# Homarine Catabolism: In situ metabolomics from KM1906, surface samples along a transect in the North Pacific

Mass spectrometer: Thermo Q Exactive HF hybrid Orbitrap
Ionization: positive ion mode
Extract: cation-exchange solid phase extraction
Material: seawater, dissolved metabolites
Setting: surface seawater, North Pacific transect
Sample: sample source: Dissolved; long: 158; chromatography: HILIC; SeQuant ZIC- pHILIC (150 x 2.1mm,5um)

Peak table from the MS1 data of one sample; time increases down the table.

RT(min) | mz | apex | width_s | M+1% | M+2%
17.91 | 500.804 | 1.5e4 | 7 | - | -
17.91 | 89.060 | 1.5e4 | 17 | - | -
17.93 | 381.854 | 1.9e4 | 21 | - | -
17.93 | 186.149 | 1.9e4 | 107 | - | -
17.93 | 212.212 | 1.6e4 | 64 | - | -
17.93 | 180.102 | 1.6e4 | 24 | - | -
17.94 | 93.045 | 1.9e4 | 117 | - | -
17.94 | 227.254 | 1.7e4 | 21 | - | -
17.96 | 119.086 | 1.5e4 | 20 | - | -
17.97 | 111.044 | 1.8e4 | 137 | - | -
17.99 | 111.117 | 2.0e4 | 81 | - | -
18.00 | 233.122 | 1.6e4 | 14 | - | -
18.05 | 60.058 | 2.9e4 | 46 | - | -
18.05 | 202.144 | 1.8e4 | 63 | - | -
18.05 | 522.872 | 1.5e4 | 22 | - | -
18.08 | 157.122 | 1.6e4 | 73 | - | -
18.10 | 469.938 | 3.9e4 | 106 | - | -
18.10 | 456.883 | 1.9e4 | 178 | - | -
18.10 | 156.077 | 1.5e4 | 7 | - | -
18.12 | 392.960 | 2.4e4 | 71 | - | -
18.12 | 303.903 | 1.9e4 | 31 | - | -
18.12 | 313.996 | 1.9e4 | 27 | - | -
18.12 | 112.095 | 1.8e4 | 17 | - | -
18.12 | 504.861 | 1.6e4 | 53 | - | -
18.16 | 475.893 | 2.2e4 | 24 | - | -
18.16 | 362.929 | 1.6e4 | 58 | - | -
18.16 | 416.374 | 1.6e4 | 19 | - | -
18.21 | 398.913 | 2.0e4 | 79 | - | -
18.21 | 214.906 | 1.5e4 | 20 | - | -
18.22 | 381.880 | 1.6e4 | 83 | - | -
18.22 | 582.839 | 1.5e4 | 36 | - | -
18.24 | 421.873 | 1.5e4 | 21 | - | -
18.26 | 138.091 | 1.7e4 | 78 | - | -
18.26 | 81.070 | 1.6e4 | 44 | - | -
18.26 | 166.050 | 1.5e4 | 38 | - | -
18.27 | 227.257 | 1.9e4 | 19 | - | -
18.29 | 408.801 | 3.3e4 | 13 | - | -
18.29 | 124.041 | 1.7e4 | 12 | - | -
18.29 | 70.041 | 1.6e4 | 18 | - | -
18.29 | 109.076 | 1.5e4 | 80 | - | -
18.30 | 386.818 | 7.7e4 | 13 | - | -
18.30 | 135.067 | 1.6e4 | 24 | - | -
18.30 | 437.859 | 1.5e4 | 10 | - | -
18.32 | 442.814 | 2.4e4 | 13 | - | -
18.32 | 420.832 | 1.7e4 | 17 | - | -
18.32 | 182.027 | 1.6e4 | 28 | - | -
18.32 | 518.902 | 1.6e4 | 10 | - | -
18.33 | 415.877 | 1.6e4 | 12 | - | -
18.33 | 370.982 | 1.5e4 | 20 | - | -
18.35 | 430.782 | 1.6e4 | 8 | - | -
18.37 | 207.018 | 2.3e4 | 56 | - | -
18.37 | 387.913 | 1.8e4 | 12 | - | -
18.37 | 101.079 | 1.8e4 | 12 | - | -
18.37 | 170.118 | 1.6e4 | 26 | - | -
18.37 | 213.077 | 1.5e4 | 34 | - | -
18.38 | 476.891 | 1.8e4 | 9 | - | -
18.40 | 261.121 | 1.9e4 | 23 | - | -
18.40 | 164.971 | 1.8e4 | 72 | - | -
18.41 | 157.122 | 1.8e4 | 40 | - | -
18.41 | 211.062 | 1.7e4 | 29 | - | -
18.41 | 130.065 | 1.6e4 | 77 | - | -
18.41 | 506.853 | 1.5e4 | 39 | - | -
18.43 | 340.268 | 1.9e4 | 24 | - | -
18.43 | 418.894 | 1.7e4 | 19 | - | -
18.44 | 193.002 | 2.6e4 | 49 | - | -
18.47 | 124.040 | 1.8e4 | 33 | - | -
18.51 | 460.854 | 1.7e4 | 8 | - | -
18.52 | 473.897 | 2.2e4 | 23 | - | -
18.52 | 123.081 | 1.8e4 | 74 | - | -
18.52 | 124.097 | 1.6e4 | 39 | - | -
18.52 | 72.045 | 1.6e4 | 6 | - | -
18.52 | 183.138 | 1.5e4 | 6 | - | -
18.54 | 397.916 | 3.5e4 | 75 | - | -
18.54 | 71.050 | 2.2e4 | 71 | - | -
18.55 | 150.091 | 1.5e4 | 16 | - | -
18.57 | 178.986 | 2.6e4 | 75 | - | -
18.57 | 228.105 | 1.7e4 | 71 | - | -
18.57 | 383.877 | 1.7e4 | 23 | - | -
18.58 | 125.108 | 1.5e4 | 22 | - | -
18.60 | 188.948 | 1.7e4 | 14 | - | -
18.60 | 393.958 | 1.6e4 | 22 | - | -
18.63 | 209.154 | 1.7e4 | 14 | - | -
18.66 | 522.872 | 1.6e4 | 27 | - | -
18.68 | 313.996 | 2.6e4 | 31 | - | -
18.69 | 384.403 | 1.6e4 | 15 | - | -
18.71 | 229.199 | 1.5e4 | 15 | - | -
18.72 | 124.041 | 1.9e4 | 35 | - | -
18.72 | 476.891 | 1.5e4 | 4 | - | -
18.74 | 159.022 | 3.5e4 | 15 | - | -
18.74 | 175.119 | 3.0e4 | 41 | - | -
18.74 | 70.041 | 2.3e4 | 21 | - | -
18.74 | 213.077 | 2.1e4 | 21 | - | -
18.74 | 108.045 | 1.8e4 | 15 | - | -
18.74 | 120.081 | 1.7e4 | 7 | - | -
18.74 | 438.843 | 1.6e4 | 26 | - | -
18.74 | 150.091 | 1.6e4 | 25 | - | -
18.74 | 208.127 | 1.5e4 | 7 | - | -
18.74 | 477.869 | 1.5e4 | 37 | - | -
18.76 | 120.056 | 4.6e4 | 22 | - | -
18.76 | 96.056 | 4.4e4 | 19 | - | -
18.76 | 85.051 | 3.9e4 | 14 | - | -
18.76 | 141.091 | 3.3e4 | 21 | - | -
18.76 | 137.057 | 2.9e4 | 8 | - | -
18.76 | 124.051 | 2.9e4 | 20 | - | -
18.76 | 130.065 | 1.5e4 | 16 | - | -
18.76 | 106.066 | 1.5e4 | 16 | - | -
18.77 | 97.051 | 2.1e4 | 20 | - | -
18.77 | 86.097 | 1.6e4 | 26 | - | -
18.77 | 153.127 | 1.6e4 | 67 | - | -
18.79 | 135.067 | 2.6e4 | 17 | - | -
18.79 | 107.061 | 1.7e4 | 14 | - | -
18.79 | 157.086 | 1.7e4 | 66 | - | -
18.79 | 82.066 | 1.5e4 | 10 | - | -
18.80 | 89.108 | 4.5e4 | 110 | - | -
18.80 | 144.081 | 1.7e4 | 18 | - | -
18.80 | 314.886 | 1.6e4 | 6 | - | -
18.80 | 234.116 | 1.5e4 | 9 | - | -
18.82 | 423.869 | 1.5e4 | 21 | - | -
18.83 | 390.964 | 2.2e4 | 46 | - | -
18.83 | 480.858 | 2.0e4 | 25 | - | -
18.83 | 212.936 | 1.6e4 | 53 | - | -
18.83 | 111.117 | 1.5e4 | 31 | - | -
18.83 | 120.072 | 1.5e4 | 24 | - | -
18.85 | 85.077 | 5.2e4 | 13 | - | -
18.85 | 440.906 | 2.0e4 | 56 | - | -
18.86 | 167.154 | 2.1e4 | 57 | - | -
18.86 | 100.051 | 1.6e4 | 50 | - | -
18.90 | 552.871 | 1.9e4 | 171 | - | -
18.91 | 178.123 | 2.1e4 | 35 | - | -
18.91 | 335.978 | 1.9e4 | 112 | - | -
18.91 | 94.045 | 1.6e4 | 7 | - | -
18.96 | 333.056 | 1.8e4 | 20 | - | -
18.99 | 100.040 | 2.3e4 | 184 | - | -
18.99 | 356.280 | 1.6e4 | 16 | - | -
18.99 | 129.066 | 1.5e4 | 20 | - | -
19.00 | 170.154 | 1.9e4 | 79 | - | -
19.00 | 72.045 | 1.7e4 | 28 | - | -
19.02 | 184.920 | 1.6e4 | 79 | - | -
19.02 | 358.877 | 1.6e4 | 7 | - | -
19.02 | 89.060 | 1.5e4 | 88 | - | -
19.02 | 208.127 | 1.5e4 | 6 | - | -
19.02 | 308.886 | 1.5e4 | 6 | - | -
19.04 | 240.142 | 1.5e4 | 9 | - | -
19.05 | 195.122 | 1.7e4 | 121 | - | -
19.05 | 198.944 | 1.6e4 | 7 | - | -
19.05 | 99.044 | 1.5e4 | 44 | - | -
19.07 | 173.081 | 1.7e4 | 82 | - | -
19.08 | 261.121 | 2.1e4 | 74 | - | -
19.08 | 209.154 | 2.0e4 | 17 | - | -
19.08 | 274.937 | 1.6e4 | 25 | - | -
19.10 | 159.149 | 1.7e4 | 38 | - | -
19.10 | 226.936 | 1.6e4 | 52 | - | -
19.11 | 249.184 | 1.6e4 | 13 | - | -
19.13 | 127.112 | 2.5e4 | 73 | - | -
19.13 | 175.054 | 2.2e4 | 135 | - | -
19.13 | 165.067 | 1.7e4 | 6 | - | -
19.18 | 124.041 | 2.0e4 | 15 | - | -
19.18 | 266.915 | 1.5e4 | 16 | - | -
19.19 | 149.117 | 1.6e4 | 48 | - | -
19.19 | 229.199 | 1.6e4 | 17 | - | -
19.21 | 492.324 | 2.2e4 | 11 | - | -
19.21 | 362.929 | 2.0e4 | 26 | - | -
19.21 | 197.154 | 1.7e4 | 51 | - | -
19.21 | 172.116 | 1.6e4 | 62 | - | -
19.21 | 192.138 | 1.5e4 | 26 | - | -
19.22 | 323.910 | 1.8e4 | 40 | - | -
19.24 | 153.127 | 1.5e4 | 13 | - | -
19.30 | 334.089 | 1.8e4 | 51 | - | -
19.32 | 438.843 | 1.5e4 | 11 | - | -
19.33 | 123.081 | 1.7e4 | 33 | - | -
19.35 | 125.090 | 1.7e4 | 79 | - | -
19.36 | 124.041 | 2.2e4 | 9 | - | -
19.36 | 170.118 | 1.5e4 | 19 | - | -
19.38 | 100.025 | 1.6e4 | 18 | - | -
19.38 | 447.347 | 1.5e4 | 8 | - | -
19.39 | 202.144 | 1.6e4 | 49 | - | -
19.43 | 174.113 | 1.7e4 | 92 | - | -
19.44 | 250.892 | 2.2e4 | 46 | - | -
19.46 | 86.097 | 1.8e4 | 26 | - | -
19.55 | 210.196 | 1.6e4 | 17 | - | -
19.55 | 84.058 | 1.5e4 | 25 | - | -
19.57 | 228.105 | 1.5e4 | 30 | - | -
19.58 | 77.039 | 4.4e4 | 9 | - | -
19.58 | 274.937 | 1.8e4 | 20 | - | -
19.58 | 124.040 | 1.7e4 | 25 | - | -
19.63 | 211.062 | 1.6e4 | 35 | - | -
19.64 | 138.091 | 1.5e4 | 12 | - | -
19.66 | 136.950 | 5.3e4 | 99 | - | -
19.66 | 322.867 | 1.6e4 | 71 | - | -
19.71 | 318.899 | 1.8e4 | 21 | - | -
19.71 | 198.950 | 1.7e4 | 36 | - | -
19.71 | 198.944 | 1.5e4 | 38 | - | -
19.72 | 227.253 | 1.6e4 | 52 | - | -
19.74 | 216.159 | 1.8e4 | 36 | - | -
19.74 | 157.122 | 1.6e4 | 42 | - | -
19.74 | 108.045 | 1.5e4 | 49 | - | -
19.77 | 218.984 | 1.7e4 | 70 | - | -
19.80 | 186.952 | 3.5e4 | 113 | - | -
19.80 | 381.880 | 1.8e4 | 16 | - | -
19.80 | 421.873 | 1.5e4 | 95 | - | -
